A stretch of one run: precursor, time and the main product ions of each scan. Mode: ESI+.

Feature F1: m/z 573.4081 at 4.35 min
| m/z | norm. int. |
| :-: | :-: |
| 59.0626 | 21 |
| 111.0947 | 1 |
| 116.9696 | 1 |
| 195.0396 | 11 |
| 217.0201 | 6 |
| 237.0798 | 8 |
| 457.2632 | 1 |
| 493.2921 | 1 |
| 513.2455 | 3 |
| 573.4147 | 100 |

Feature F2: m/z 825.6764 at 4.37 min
| m/z | norm. int. |
| :-: | :-: |
| 117.0911 | 4 |
| 175.1330 | 5 |
| 184.0714 | 4 |
| 233.1721 | 9 |
| 291.2240 | 6 |
| 349.2727 | 3 |
| 541.3907 | 100 |
| 807.5557 | 9 |
| 808.6147 | 7 |
| 808.6479 | 34 |
| 808.6823 | 3 |
| 808.7017 | 2 |
| 825.6732 | 58 |

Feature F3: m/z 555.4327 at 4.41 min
| m/z | norm. int. |
| :-: | :-: |
| 59.0620 | 34 |
| 195.0377 | 7 |
| 224.0620 | 11 |
| 266.9982 | 9 |
| 267.9969 | 9 |
| 282.0465 | 8 |
| 355.0681 | 21 |
| 356.0689 | 23 |
| 372.1023 | 41 |
| 390.9694 | 24 |
| 391.0077 | 18 |
| 495.0513 | 11 |
| 497.3844 | 8 |
| 555.4395 | 100 |

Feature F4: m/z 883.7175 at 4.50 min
| m/z | norm. int. |
| :-: | :-: |
| 117.0911 | 4 |
| 175.1331 | 7 |
| 233.1738 | 6 |
| 291.2160 | 4 |
| 349.2599 | 4 |
| 599.4340 | 100 |
| 866.6920 | 34 |
| 883.7182 | 80 |

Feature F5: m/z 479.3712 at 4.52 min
| m/z | norm. int. |
| :-: | :-: |
| 208.0357 | 7 |
| 221.0867 | 8 |
| 268.0023 | 8 |
| 281.0493 | 11 |
| 282.0510 | 20 |
| 314.9902 | 7 |
| 355.0702 | 8 |
| 356.0708 | 24 |
| 371.0955 | 6 |
| 372.1019 | 30 |
| 375.3224 | 7 |
| 419.3533 | 31 |
| 461.3656 | 13 |
| 479.3734 | 100 |

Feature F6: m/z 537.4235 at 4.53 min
| m/z | norm. int. |
| :-: | :-: |
| 59.0630 | 18 |
| 116.9662 | 3 |
| 147.0648 | 3 |
| 195.0365 | 9 |
| 221.0834 | 4 |
| 238.9991 | 7 |
| 281.0598 | 6 |
| 282.0548 | 9 |
| 416.9402 | 7 |
| 457.3493 | 5 |
| 479.3696 | 12 |
| 504.1181 | 4 |
| 520.1492 | 7 |
| 537.4312 | 100 |

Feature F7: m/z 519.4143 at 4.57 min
| m/z | norm. int. |
| :-: | :-: |
| 59.0631 | 22 |
| 177.0495 | 10 |
| 177.0646 | 10 |
| 195.0351 | 8 |
| 360.3201 | 23 |
| 361.3234 | 51 |
| 398.9835 | 10 |
| 415.0025 | 13 |
| 417.3245 | 8 |
| 439.2748 | 11 |
| 458.3377 | 8 |
| 459.2804 | 18 |
| 501.3513 | 100 |
| 519.4106 | 72 |

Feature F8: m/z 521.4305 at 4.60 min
| m/z | norm. int. |
| :-: | :-: |
| 59.0622 | 15 |
| 116.9651 | 21 |
| 134.0956 | 11 |
| 195.0350 | 100 |
| 223.0843 | 14 |
| 360.3134 | 21 |
| 360.3350 | 24 |
| 376.2888 | 60 |
| 445.4381 | 15 |
| 459.3034 | 9 |
| 461.3057 | 26 |
| 461.3284 | 5 |
| 503.3643 | 16 |
| 521.4276 | 11 |

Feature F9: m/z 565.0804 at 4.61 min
| m/z | norm. int. |
| :-: | :-: |
| 116.9681 | 3 |
| 195.0356 | 26 |
| 310.9973 | 5 |
| 329.0076 | 14 |
| 353.0476 | 4 |
| 371.0552 | 100 |
| 565.0842 | 9 |

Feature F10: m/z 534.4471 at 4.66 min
| m/z | norm. int. |
| :-: | :-: |
| 100.1104 | 25 |
| 100.1208 | 15 |
| 116.9687 | 20 |
| 117.9698 | 17 |
| 195.0360 | 93 |
| 195.0485 | 13 |
| 196.0351 | 72 |
| 197.0421 | 34 |
| 418.2018 | 11 |
| 433.1416 | 11 |
| 435.3530 | 100 |
| 452.3858 | 55 |
| 474.2918 | 23 |
| 534.4536 | 30 |

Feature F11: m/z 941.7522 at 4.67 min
| m/z | norm. int. |
| :-: | :-: |
| 117.0903 | 3 |
| 175.1312 | 7 |
| 233.1744 | 9 |
| 291.2119 | 3 |
| 349.2565 | 4 |
| 407.3077 | 4 |
| 657.4777 | 100 |
| 924.7381 | 34 |
| 941.7651 | 89 |

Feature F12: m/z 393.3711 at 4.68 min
| m/z | norm. int. |
| :-: | :-: |
| 67.0560 | 9 |
| 107.0864 | 4 |
| 109.1023 | 44 |
| 126.0554 | 8 |
| 149.0224 | 39 |
| 150.0250 | 13 |
| 151.0301 | 6 |
| 167.0364 | 5 |
| 195.0341 | 8 |
| 293.1844 | 5 |
| 302.1868 | 8 |
| 376.2594 | 100 |
| 376.3192 | 4 |
| 393.3698 | 60 |

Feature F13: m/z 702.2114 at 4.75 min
| m/z | norm. int. |
| :-: | :-: |
| 223.0652 | 13 |
| 266.9980 | 16 |
| 281.0492 | 20 |
| 297.0791 | 11 |
| 341.0089 | 12 |
| 341.0232 | 20 |
| 355.0708 | 68 |
| 371.1053 | 57 |
| 429.0895 | 48 |
| 445.1230 | 51 |
| 643.2965 | 69 |
| 644.2910 | 59 |
| 667.1888 | 10 |
| 702.2173 | 100 |

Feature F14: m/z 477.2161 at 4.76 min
| m/z | norm. int. |
| :-: | :-: |
| 159.0791 | 4 |
| 205.0419 | 3 |
| 213.1622 | 5 |
| 215.1407 | 10 |
| 223.0517 | 17 |
| 241.0614 | 3 |
| 243.1773 | 5 |
| 271.2047 | 19 |
| 279.1140 | 33 |
| 305.0311 | 16 |
| 335.1780 | 53 |
| 361.0953 | 36 |
| 417.1574 | 100 |
| 477.2197 | 4 |

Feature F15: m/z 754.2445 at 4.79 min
| m/z | norm. int. |
| :-: | :-: |
| 87.9967 | 11 |
| 116.1021 | 10 |
| 134.1204 | 17 |
| 509.1830 | 13 |
| 621.2880 | 30 |
| 621.3203 | 100 |
| 622.3085 | 15 |
| 694.3402 | 8 |
| 694.3690 | 69 |
| 694.3926 | 16 |
| 695.2609 | 16 |
| 737.2540 | 32 |
| 754.2444 | 24 |

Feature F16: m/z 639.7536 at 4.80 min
| m/z | norm. int. |
| :-: | :-: |
| 223.0528 | 10 |
| 272.2094 | 6 |
| 279.1154 | 8 |
| 280.1193 | 7 |
| 335.1786 | 7 |
| 336.1819 | 9 |
| 453.1237 | 9 |
| 454.1271 | 16 |
| 509.1857 | 21 |
| 510.1889 | 55 |
| 565.2484 | 8 |
| 566.2507 | 42 |
| 622.3121 | 100 |
| 623.3198 | 14 |

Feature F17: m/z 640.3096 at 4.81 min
| m/z | norm. int. |
| :-: | :-: |
| 223.0526 | 4 |
| 279.1159 | 3 |
| 280.1193 | 4 |
| 336.1819 | 5 |
| 337.1848 | 4 |
| 454.1271 | 6 |
| 455.1296 | 7 |
| 509.1829 | 4 |
| 510.1895 | 19 |
| 511.1920 | 30 |
| 566.2522 | 9 |
| 567.2548 | 30 |
| 622.3141 | 10 |
| 623.3155 | 100 |

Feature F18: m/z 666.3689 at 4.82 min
| m/z | norm. int. |
| :-: | :-: |
| 271.2053 | 2 |
| 433.1512 | 2 |
| 453.1320 | 2 |
| 509.1864 | 11 |
| 565.2449 | 7 |
| 621.3098 | 92 |
| 666.3701 | 100 |

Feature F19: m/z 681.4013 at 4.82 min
| m/z | norm. int. |
| :-: | :-: |
| 59.0628 | 4 |
| 223.0522 | 4 |
| 271.2068 | 3 |
| 279.1159 | 4 |
| 335.1765 | 7 |
| 453.1226 | 9 |
| 509.1851 | 32 |
| 565.2470 | 24 |
| 621.3094 | 100 |
| 622.3107 | 4 |

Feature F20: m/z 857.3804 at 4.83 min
| m/z | norm. int. |
| :-: | :-: |
| 116.9683 | 2 |
| 195.0355 | 22 |
| 237.0835 | 100 |
| 857.3797 | 45 |

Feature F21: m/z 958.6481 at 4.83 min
| m/z | norm. int. |
| :-: | :-: |
| 337.1425 | 2 |
| 338.3438 | 10 |
| 509.1882 | 10 |
| 565.2463 | 11 |
| 621.3109 | 100 |
| 958.6426 | 51 |

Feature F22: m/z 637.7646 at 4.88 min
| m/z | norm. int. |
| :-: | :-: |
| 223.0521 | 6 |
| 271.2057 | 5 |
| 279.1146 | 7 |
| 335.1772 | 8 |
| 397.0597 | 2 |
| 453.1224 | 11 |
| 509.1843 | 36 |
| 565.2466 | 28 |
| 621.3078 | 100 |

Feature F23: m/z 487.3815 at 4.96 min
| m/z | norm. int. |
| :-: | :-: |
| 59.0623 | 12 |
| 146.8716 | 8 |
| 165.0912 | 23 |
| 177.0904 | 12 |
| 195.0377 | 8 |
| 203.1075 | 23 |
| 231.1405 | 15 |
| 232.9842 | 18 |
| 324.9067 | 15 |
| 339.0428 | 14 |
| 427.0125 | 100 |
| 427.3581 | 74 |
| 445.0140 | 10 |
| 445.3683 | 79 |

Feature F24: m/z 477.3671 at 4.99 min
| m/z | norm. int. |
| :-: | :-: |
| 59.0626 | 66 |
| 195.0411 | 3 |
| 223.0517 | 3 |
| 239.1415 | 5 |
| 243.1700 | 2 |
| 279.1097 | 4 |
| 335.1776 | 12 |
| 361.1069 | 4 |
| 417.0565 | 3 |
| 417.1447 | 4 |
| 417.1640 | 12 |
| 435.1597 | 2 |
| 460.2745 | 4 |
| 477.3729 | 100 |

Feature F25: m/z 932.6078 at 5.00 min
| m/z | norm. int. |
| :-: | :-: |
| 59.0612 | 1 |
| 59.0688 | 1 |
| 219.1808 | 2 |
| 312.3658 | 7 |
| 621.2961 | 3 |
| 800.4554 | 3 |
| 800.4858 | 10 |
| 800.5178 | 5 |
| 801.5088 | 11 |
| 801.5447 | 3 |
| 857.5848 | 3 |
| 872.3643 | 2 |
| 872.4289 | 2 |
| 932.6208 | 100 |

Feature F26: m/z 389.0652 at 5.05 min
| m/z | norm. int. |
| :-: | :-: |
| 116.9688 | 34 |
| 134.9788 | 5 |
| 152.9897 | 2 |
| 195.0364 | 100 |
| 371.0544 | 17 |
| 389.0673 | 6 |

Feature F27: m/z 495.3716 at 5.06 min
| m/z | norm. int. |
| :-: | :-: |
| 97.0967 | 3 |
| 125.0540 | 4 |
| 125.0622 | 4 |
| 153.0568 | 27 |
| 157.0480 | 2 |
| 169.0560 | 3 |
| 195.0317 | 2 |
| 259.0625 | 4 |
| 363.3187 | 11 |
| 374.9368 | 3 |
| 418.0178 | 4 |
| 419.3527 | 100 |
| 495.3693 | 80 |

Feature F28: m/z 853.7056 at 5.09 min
| m/z | norm. int. |
| :-: | :-: |
| 117.0900 | 5 |
| 175.1329 | 8 |
| 233.1736 | 4 |
| 291.2170 | 5 |
| 407.2968 | 2 |
| 541.3936 | 100 |
| 836.6832 | 41 |
| 853.7061 | 74 |

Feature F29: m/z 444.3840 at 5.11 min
| m/z | norm. int. |
| :-: | :-: |
| 100.1176 | 4 |
| 111.0452 | 3 |
| 150.0932 | 9 |
| 162.9439 | 3 |
| 263.9284 | 10 |
| 297.0852 | 3 |
| 311.2919 | 6 |
| 340.0120 | 12 |
| 409.3651 | 10 |
| 409.4037 | 6 |
| 416.3867 | 16 |
| 427.2907 | 10 |
| 427.3698 | 19 |
| 444.3853 | 100 |

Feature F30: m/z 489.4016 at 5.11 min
| m/z | norm. int. |
| :-: | :-: |
| 59.0642 | 37 |
| 116.9678 | 16 |
| 195.0339 | 66 |
| 195.0544 | 20 |
| 237.0829 | 98 |
| 295.0029 | 6 |
| 295.1447 | 7 |
| 376.2146 | 10 |
| 429.3632 | 44 |
| 431.1171 | 7 |
| 431.2123 | 4 |
| 431.3618 | 11 |
| 456.3602 | 57 |
| 489.3992 | 100 |

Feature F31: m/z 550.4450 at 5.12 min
| m/z | norm. int. |
| :-: | :-: |
| 59.0643 | 5 |
| 88.0752 | 43 |
| 195.0250 | 13 |
| 195.0372 | 11 |
| 196.0424 | 10 |
| 221.0859 | 9 |
| 237.0850 | 5 |
| 356.2822 | 3 |
| 356.3422 | 15 |
| 433.3838 | 6 |
| 490.1293 | 14 |
| 509.3269 | 22 |
| 515.4456 | 11 |
| 550.4521 | 100 |

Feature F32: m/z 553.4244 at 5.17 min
| m/z | norm. int. |
| :-: | :-: |
| 59.0636 | 43 |
| 59.0721 | 10 |
| 195.0324 | 6 |
| 553.4241 | 100 |

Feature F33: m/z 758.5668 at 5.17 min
| m/z | norm. int. |
| :-: | :-: |
| 184.0727 | 19 |
| 514.4476 | 4 |
| 514.4714 | 2 |
| 515.4578 | 5 |
| 638.4316 | 1 |
| 638.4493 | 1 |
| 638.4752 | 1 |
| 639.4586 | 12 |
| 697.5225 | 7 |
| 698.5251 | 53 |
| 699.4528 | 2 |
| 758.5635 | 100 |

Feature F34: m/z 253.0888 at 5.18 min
| m/z | norm. int. |
| :-: | :-: |
| 59.0630 | 46 |
| 88.9375 | 3 |
| 114.9531 | 3 |
| 116.9682 | 78 |
| 134.9788 | 6 |
| 152.9885 | 3 |
| 195.0363 | 100 |
| 253.0910 | 10 |

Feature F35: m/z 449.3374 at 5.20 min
| m/z | norm. int. |
| :-: | :-: |
| 59.0639 | 100 |
| 116.9721 | 12 |
| 195.0333 | 58 |
| 196.0314 | 20 |
| 197.0316 | 13 |
| 197.0499 | 13 |
| 232.9926 | 5 |
| 253.0896 | 30 |
| 254.0912 | 40 |
| 373.0557 | 36 |
| 449.3325 | 39 |

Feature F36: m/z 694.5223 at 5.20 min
| m/z | norm. int. |
| :-: | :-: |
| 280.2625 | 4 |
| 458.4308 | 3 |
| 474.4536 | 8 |
| 474.4766 | 4 |
| 579.5335 | 91 |
| 579.5904 | 3 |
| 654.4199 | 3 |
| 664.9843 | 14 |
| 694.5242 | 100 |

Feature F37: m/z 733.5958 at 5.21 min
| m/z | norm. int. |
| :-: | :-: |
| 184.0725 | 27 |
| 675.5407 | 100 |
| 733.5916 | 20 |

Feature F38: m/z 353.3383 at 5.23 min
| m/z | norm. int. |
| :-: | :-: |
| 59.0637 | 2 |
| 69.0718 | 13 |
| 146.8736 | 20 |
| 148.8879 | 22 |
| 190.9010 | 4 |
| 195.0401 | 4 |
| 232.9840 | 100 |
| 250.9940 | 14 |
| 285.2808 | 2 |
| 293.0072 | 71 |
| 293.0368 | 3 |
| 294.0151 | 3 |
| 311.0038 | 2 |
| 311.0199 | 7 |

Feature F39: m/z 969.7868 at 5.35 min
| m/z | norm. int. |
| :-: | :-: |
| 117.0912 | 3 |
| 175.1321 | 9 |
| 233.1742 | 6 |
| 291.2159 | 5 |
| 349.2572 | 5 |
| 407.3062 | 3 |
| 657.4788 | 97 |
| 723.5269 | 3 |
| 952.7689 | 30 |
| 969.7915 | 100 |

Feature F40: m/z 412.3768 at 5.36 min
| m/z | norm. int. |
| :-: | :-: |
| 100.1127 | 11 |
| 148.8869 | 4 |
| 156.1379 | 10 |
| 174.1464 | 4 |
| 217.0184 | 27 |
| 218.0215 | 25 |
| 232.9841 | 25 |
| 250.9951 | 6 |
| 293.0040 | 26 |
| 294.0115 | 7 |
| 297.2777 | 29 |
| 352.0379 | 7 |
| 395.3867 | 6 |
| 412.3812 | 100 |

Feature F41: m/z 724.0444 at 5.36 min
| m/z | norm. int. |
| :-: | :-: |
| 146.9818 | 2 |
| 500.4818 | 3 |
| 540.4714 | 86 |
| 541.4767 | 28 |
| 664.4639 | 100 |
| 665.4700 | 47 |
| 721.2211 | 3 |
| 724.0438 | 4 |

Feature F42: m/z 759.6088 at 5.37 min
| m/z | norm. int. |
| :-: | :-: |
| 184.0732 | 28 |
| 701.5572 | 100 |

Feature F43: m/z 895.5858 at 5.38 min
| m/z | norm. int. |
| :-: | :-: |
| 184.0735 | 20 |
| 701.5592 | 100 |
| 895.5832 | 17 |

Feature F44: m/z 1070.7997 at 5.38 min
| m/z | norm. int. |
| :-: | :-: |
| 500.4764 | 1 |
| 518.4907 | 1 |
| 679.3585 | 3 |
| 680.3666 | 2 |
| 690.9816 | 1 |
| 720.5289 | 7 |
| 723.5216 | 6 |
| 723.5433 | 1 |
| 724.5311 | 3 |
| 876.5706 | 2 |
| 876.5956 | 2 |
| 1010.5546 | 1 |
| 1010.6285 | 2 |
| 1070.8090 | 100 |

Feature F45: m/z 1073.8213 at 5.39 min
| m/z | norm. int. |
| :-: | :-: |
| 540.4692 | 5 |
| 582.2449 | 8 |
| 583.2462 | 7 |
| 583.2682 | 3 |
| 664.4261 | 2 |
| 664.4625 | 18 |
| 723.4905 | 3 |
| 723.5402 | 100 |
| 723.8279 | 3 |
| 724.5362 | 8 |
| 725.5604 | 6 |
| 1073.8300 | 33 |

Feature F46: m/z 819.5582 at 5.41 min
| m/z | norm. int. |
| :-: | :-: |
| 217.1593 | 7 |
| 219.1747 | 38 |
| 220.1771 | 28 |
| 221.1800 | 6 |
| 346.1767 | 8 |
| 347.1788 | 10 |
| 565.3474 | 26 |
| 566.3497 | 32 |
| 633.3386 | 8 |
| 634.3378 | 8 |
| 690.4021 | 15 |
| 746.4739 | 13 |
| 784.5204 | 26 |
| 819.5558 | 100 |

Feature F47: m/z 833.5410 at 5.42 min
| m/z | norm. int. |
| :-: | :-: |
| 179.1051 | 11 |
| 184.0724 | 5 |
| 217.1600 | 5 |
| 219.1750 | 27 |
| 235.1696 | 9 |
| 346.1767 | 5 |
| 362.1751 | 4 |
| 552.3450 | 5 |
| 564.3452 | 12 |
| 648.3274 | 4 |
| 723.5330 | 3 |
| 798.5148 | 4 |
| 799.5314 | 4 |
| 833.5477 | 100 |

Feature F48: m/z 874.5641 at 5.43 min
| m/z | norm. int. |
| :-: | :-: |
| 59.0635 | 9 |
| 195.0362 | 10 |
| 253.0903 | 24 |
| 254.0912 | 7 |
| 621.3284 | 3 |
| 622.3380 | 3 |
| 679.3444 | 3 |
| 679.3891 | 17 |
| 680.3333 | 3 |
| 680.3969 | 97 |
| 812.4885 | 3 |
| 816.3697 | 6 |
| 842.5690 | 3 |
| 874.5676 | 100 |

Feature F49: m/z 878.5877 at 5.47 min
| m/z | norm. int. |
| :-: | :-: |
| 431.3525 | 6 |
| 601.5187 | 100 |
| 861.5526 | 15 |

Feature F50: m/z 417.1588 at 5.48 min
| m/z | norm. int. |
| :-: | :-: |
| 57.0726 | 2 |
| 83.0471 | 3 |
| 147.1147 | 12 |
| 196.0390 | 2 |
| 223.0483 | 3 |
| 229.0050 | 10 |
| 236.9749 | 4 |
| 254.9812 | 2 |
| 279.1148 | 21 |
| 305.0376 | 5 |
| 357.2500 | 8 |
| 361.0864 | 8 |
| 400.2801 | 4 |
| 417.1596 | 100 |

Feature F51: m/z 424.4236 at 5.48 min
| m/z | norm. int. |
| :-: | :-: |
| 59.0627 | 100 |
| 133.0842 | 9 |
| 149.0206 | 5 |
| 162.9512 | 16 |
| 222.0245 | 8 |
| 239.1451 | 18 |
| 250.2516 | 8 |
| 251.2562 | 6 |
| 355.2516 | 23 |
| 364.2580 | 46 |
| 364.7581 | 12 |
| 407.2506 | 6 |
| 407.3409 | 15 |
| 424.4294 | 41 |

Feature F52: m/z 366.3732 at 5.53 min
| m/z | norm. int. |
| :-: | :-: |
| 55.0545 | 6 |
| 57.0738 | 5 |
| 83.0876 | 11 |
| 111.0835 | 7 |
| 226.2241 | 6 |
| 240.2294 | 5 |
| 263.0137 | 10 |
| 279.0914 | 23 |
| 306.0087 | 7 |
| 331.3443 | 16 |
| 331.3671 | 8 |
| 349.2922 | 28 |
| 349.3543 | 12 |
| 366.3708 | 100 |

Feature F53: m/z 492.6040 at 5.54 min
| m/z | norm. int. |
| :-: | :-: |
| 59.0662 | 6 |
| 100.1143 | 13 |
| 237.0877 | 14 |
| 251.0508 | 39 |
| 307.1101 | 52 |
| 363.1687 | 59 |
| 419.2094 | 16 |
| 419.2362 | 41 |
| 429.3774 | 49 |
| 431.3512 | 36 |
| 447.3466 | 8 |
| 475.2982 | 100 |
| 475.4379 | 6 |
| 492.6011 | 34 |

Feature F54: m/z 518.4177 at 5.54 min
| m/z | norm. int. |
| :-: | :-: |
| 88.0753 | 4 |
| 151.0775 | 4 |
| 167.0681 | 8 |
| 167.0833 | 3 |
| 171.0750 | 4 |
| 203.1179 | 3 |
| 207.1033 | 4 |
| 221.1178 | 3 |
| 385.3389 | 3 |
| 413.3446 | 3 |
| 413.3761 | 3 |
| 431.3506 | 100 |
| 432.2892 | 4 |
| 483.3717 | 6 |

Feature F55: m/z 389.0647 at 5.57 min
| m/z | norm. int. |
| :-: | :-: |
| 116.9685 | 28 |
| 134.9794 | 4 |
| 195.0368 | 100 |
| 371.0535 | 21 |
| 389.0649 | 6 |

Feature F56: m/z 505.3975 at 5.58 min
| m/z | norm. int. |
| :-: | :-: |
| 59.0634 | 100 |
| 177.1083 | 2 |
| 195.0372 | 11 |
| 311.2351 | 3 |
| 445.3847 | 7 |
| 445.4052 | 5 |
| 447.3762 | 5 |
| 470.3583 | 8 |

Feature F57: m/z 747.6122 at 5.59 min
| m/z | norm. int. |
| :-: | :-: |
| 184.0734 | 67 |
| 689.5576 | 100 |
| 729.5807 | 4 |
| 729.6102 | 3 |

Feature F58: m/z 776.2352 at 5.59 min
| m/z | norm. int. |
| :-: | :-: |
| 223.0640 | 6 |
| 267.0002 | 9 |
| 281.0525 | 18 |
| 297.0845 | 6 |
| 341.0195 | 17 |
| 355.0705 | 45 |
| 371.1010 | 43 |
| 429.0897 | 22 |
| 445.1212 | 23 |
| 503.1079 | 15 |
| 593.4514 | 9 |
| 717.4445 | 8 |
| 741.1937 | 15 |
| 776.2324 | 100 |

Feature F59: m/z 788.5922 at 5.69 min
| m/z | norm. int. |
| :-: | :-: |
| 184.0731 | 17 |
| 730.5363 | 100 |
| 788.5913 | 35 |

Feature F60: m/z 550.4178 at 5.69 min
| m/z | norm. int. |
| :-: | :-: |
| 155.0077 | 2 |
| 195.0372 | 3 |
| 298.3415 | 6 |
| 378.4053 | 27 |
| 378.4450 | 5 |
| 396.4186 | 31 |
| 409.3375 | 6 |
| 451.3887 | 6 |
| 476.3864 | 6 |
| 507.3867 | 4 |
| 532.3876 | 3 |
| 532.4064 | 5 |
| 532.4247 | 13 |
| 550.4217 | 100 |

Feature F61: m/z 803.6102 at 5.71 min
| m/z | norm. int. |
| :-: | :-: |
| 184.0735 | 4 |
| 203.1423 | 3 |
| 219.1747 | 100 |
| 220.1781 | 78 |
| 221.1810 | 20 |
| 620.4768 | 5 |
| 730.4633 | 3 |
| 744.4651 | 5 |
| 786.5296 | 29 |

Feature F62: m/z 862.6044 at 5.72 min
| m/z | norm. int. |
| :-: | :-: |
| 184.0737 | 12 |
| 219.1756 | 2 |
| 804.5519 | 100 |
| 862.6011 | 23 |

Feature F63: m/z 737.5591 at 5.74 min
| m/z | norm. int. |
| :-: | :-: |
| 184.0706 | 1 |
| 514.4931 | 1 |
| 543.3896 | 1 |
| 554.4885 | 13 |
| 575.5291 | 1 |
| 678.4814 | 21 |
| 735.2034 | 1 |
| 737.5513 | 100 |

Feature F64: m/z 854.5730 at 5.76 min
| m/z | norm. int. |
| :-: | :-: |
| 184.0735 | 16 |
| 577.5168 | 11 |
| 837.5418 | 1 |
| 851.8206 | 1 |
| 854.5670 | 100 |

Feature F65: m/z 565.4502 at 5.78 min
| m/z | norm. int. |
| :-: | :-: |
| 59.0621 | 9 |
| 116.9684 | 4 |
| 195.0367 | 28 |
| 252.9691 | 2 |
| 268.9445 | 3 |
| 311.0007 | 6 |
| 329.0097 | 12 |
| 353.0412 | 5 |
| 371.0551 | 100 |
| 429.3777 | 9 |
| 489.3952 | 27 |
| 550.4164 | 4 |
| 565.4563 | 25 |

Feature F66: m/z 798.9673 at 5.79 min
| m/z | norm. int. |
| :-: | :-: |
| 184.0737 | 68 |
| 184.0865 | 19 |
| 217.0219 | 80 |
| 411.0500 | 100 |
| 587.1054 | 9 |
| 605.0797 | 35 |
| 605.0943 | 13 |
| 780.5604 | 40 |
| 780.6207 | 5 |
| 781.5910 | 5 |

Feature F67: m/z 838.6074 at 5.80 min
| m/z | norm. int. |
| :-: | :-: |
| 184.0736 | 12 |
| 780.5547 | 100 |
| 838.6057 | 20 |

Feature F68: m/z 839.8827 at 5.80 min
| m/z | norm. int. |
| :-: | :-: |
| 184.0733 | 11 |
| 579.5350 | 14 |
| 780.5575 | 8 |
| 781.5556 | 100 |

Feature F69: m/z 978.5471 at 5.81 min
| m/z | norm. int. |
| :-: | :-: |
| 116.9674 | 7 |
| 134.9789 | 4 |
| 195.0367 | 100 |
| 778.5224 | 5 |
| 778.5677 | 4 |
| 783.5275 | 5 |
| 783.5655 | 8 |
| 784.5491 | 4 |
| 784.5741 | 6 |
| 784.6033 | 27 |
| 830.5702 | 11 |

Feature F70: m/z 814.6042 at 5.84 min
| m/z | norm. int. |
| :-: | :-: |
| 184.0737 | 15 |
| 756.5547 | 100 |
| 814.6055 | 17 |

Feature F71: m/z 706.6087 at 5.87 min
| m/z | norm. int. |
| :-: | :-: |
| 125.0002 | 3 |
| 184.0741 | 100 |
| 185.0771 | 48 |
| 186.0784 | 38 |
| 187.0811 | 6 |
| 688.5743 | 5 |
| 704.3184 | 3 |

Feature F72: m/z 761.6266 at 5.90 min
| m/z | norm. int. |
| :-: | :-: |
| 184.0742 | 31 |
| 703.5743 | 100 |
| 761.6251 | 14 |

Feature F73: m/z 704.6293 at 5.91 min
| m/z | norm. int. |
| :-: | :-: |
| 86.0983 | 3 |
| 125.0008 | 8 |
| 184.0742 | 100 |
| 184.9635 | 5 |
| 185.0766 | 41 |
| 686.5667 | 13 |
| 702.3195 | 8 |

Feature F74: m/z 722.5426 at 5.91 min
| m/z | norm. int. |
| :-: | :-: |
| 184.0737 | 4 |
| 185.0776 | 1 |
| 264.2642 | 1 |
| 280.2637 | 1 |
| 462.8006 | 1 |
| 502.4973 | 8 |
| 503.5104 | 1 |
| 520.5062 | 9 |
| 631.0327 | 1 |
| 682.4500 | 3 |
| 693.0098 | 5 |
| 693.5132 | 1 |
| 720.2687 | 1 |
| 722.5457 | 100 |

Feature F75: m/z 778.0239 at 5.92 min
| m/z | norm. int. |
| :-: | :-: |
| 146.9814 | 12 |
| 184.0725 | 50 |
| 542.4896 | 30 |
| 573.4837 | 9 |
| 595.4696 | 100 |
| 666.4885 | 21 |
| 667.4999 | 11 |
| 719.4559 | 89 |
| 725.5498 | 19 |
| 726.5824 | 21 |
| 756.5458 | 32 |
| 756.5786 | 18 |
| 757.5553 | 11 |
| 778.0279 | 8 |

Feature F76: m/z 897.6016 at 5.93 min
| m/z | norm. int. |
| :-: | :-: |
| 184.0736 | 20 |
| 703.5726 | 100 |
| 897.5990 | 17 |

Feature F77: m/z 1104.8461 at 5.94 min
| m/z | norm. int. |
| :-: | :-: |
| 184.0727 | 28 |
| 666.4790 | 17 |
| 666.5113 | 8 |
| 667.4814 | 11 |
| 703.5318 | 9 |
| 703.5757 | 96 |
| 704.5726 | 45 |
| 725.5190 | 13 |
| 725.5563 | 100 |
| 726.5654 | 52 |
| 780.5494 | 12 |
| 781.5552 | 9 |
| 804.5480 | 13 |
| 1104.8455 | 45 |

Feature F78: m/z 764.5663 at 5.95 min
| m/z | norm. int. |
| :-: | :-: |
| 184.0739 | 25 |
| 703.5695 | 2 |
| 706.5402 | 100 |
| 764.5656 | 50 |

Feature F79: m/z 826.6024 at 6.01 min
| m/z | norm. int. |
| :-: | :-: |
| 184.0737 | 16 |
| 768.5521 | 100 |
| 826.5978 | 42 |

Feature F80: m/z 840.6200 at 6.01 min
| m/z | norm. int. |
| :-: | :-: |
| 184.0738 | 13 |
| 782.5667 | 100 |
| 840.6184 | 17 |

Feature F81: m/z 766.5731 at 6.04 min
| m/z | norm. int. |
| :-: | :-: |
| 146.9820 | 8 |
| 184.0750 | 10 |
| 561.4891 | 19 |
| 583.4684 | 73 |
| 625.5101 | 11 |
| 707.4640 | 100 |
| 708.5469 | 17 |
| 764.0676 | 4 |

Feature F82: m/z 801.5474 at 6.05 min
| m/z | norm. int. |
| :-: | :-: |
| 184.0730 | 8 |
| 219.1747 | 75 |
| 502.3328 | 2 |
| 618.5182 | 2 |
| 766.6075 | 2 |
| 784.5275 | 11 |
| 801.5524 | 100 |

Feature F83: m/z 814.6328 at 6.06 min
| m/z | norm. int. |
| :-: | :-: |
| 184.0743 | 16 |
| 628.5406 | 3 |
| 629.5373 | 12 |
| 756.5557 | 100 |

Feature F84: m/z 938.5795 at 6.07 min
| m/z | norm. int. |
| :-: | :-: |
| 184.0731 | 12 |
| 744.5519 | 100 |
| 938.5872 | 30 |

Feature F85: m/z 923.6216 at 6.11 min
| m/z | norm. int. |
| :-: | :-: |
| 184.0738 | 21 |
| 729.5917 | 100 |
| 923.6123 | 32 |

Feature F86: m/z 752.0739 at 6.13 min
| m/z | norm. int. |
| :-: | :-: |
| 184.0751 | 99 |
| 529.5154 | 15 |
| 568.4998 | 100 |
| 569.4812 | 8 |
| 569.5039 | 23 |
| 692.4774 | 26 |
| 692.5040 | 86 |
| 693.4750 | 44 |
| 693.5109 | 22 |

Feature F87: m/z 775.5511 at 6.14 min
| m/z | norm. int. |
| :-: | :-: |
| 184.0701 | 16 |
| 478.3413 | 4 |
| 522.5093 | 4 |
| 522.5358 | 5 |
| 523.5211 | 5 |
| 550.3286 | 8 |
| 623.5118 | 9 |
| 684.4833 | 4 |
| 712.2585 | 6 |
| 717.5842 | 50 |
| 717.6132 | 4 |
| 746.0498 | 2 |
| 773.0797 | 3 |
| 775.5566 | 100 |

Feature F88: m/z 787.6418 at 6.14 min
| m/z | norm. int. |
| :-: | :-: |
| 184.0725 | 64 |
| 185.0795 | 6 |
| 604.4965 | 5 |
| 659.4188 | 4 |
| 668.5034 | 8 |
| 708.4556 | 4 |
| 727.5562 | 17 |
| 727.6003 | 5 |
| 728.4498 | 5 |
| 728.4709 | 4 |
| 728.4962 | 6 |
| 729.5860 | 100 |
| 770.5872 | 5 |
| 785.0944 | 4 |

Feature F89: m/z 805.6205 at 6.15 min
| m/z | norm. int. |
| :-: | :-: |
| 184.0735 | 33 |
| 599.5160 | 1 |
| 621.4855 | 1 |
| 622.4799 | 2 |
| 622.5039 | 1 |
| 645.4756 | 1 |
| 746.4767 | 4 |
| 746.4996 | 1 |
| 782.5400 | 1 |
| 782.5730 | 2 |
| 787.6029 | 3 |
| 802.9949 | 1 |
| 805.6165 | 100 |

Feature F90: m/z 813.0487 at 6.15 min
| m/z | norm. int. |
| :-: | :-: |
| 184.0741 | 17 |
| 185.0844 | 20 |
| 341.3053 | 21 |
| 623.4886 | 32 |
| 624.5128 | 22 |
| 627.4997 | 18 |
| 627.5328 | 81 |
| 627.5569 | 9 |
| 628.5187 | 16 |
| 628.5527 | 100 |
| 629.4966 | 18 |
| 629.5213 | 29 |
| 630.5211 | 14 |
| 755.6036 | 16 |

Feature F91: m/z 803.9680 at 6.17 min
| m/z | norm. int. |
| :-: | :-: |
| 184.0736 | 72 |
| 185.0754 | 8 |
| 599.4957 | 4 |
| 621.5109 | 4 |
| 745.4635 | 4 |
| 745.5624 | 19 |
| 782.5751 | 78 |
| 783.5724 | 100 |
| 784.5527 | 10 |
| 784.5833 | 19 |
| 784.6354 | 3 |

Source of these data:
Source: Homo sapiens
Sample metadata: clinical group: treatment-resistant depression; method: QTOF positive mode; material: blood plasma; treatment: electroconvulsive therapy; time: baseline before first ECT
Study: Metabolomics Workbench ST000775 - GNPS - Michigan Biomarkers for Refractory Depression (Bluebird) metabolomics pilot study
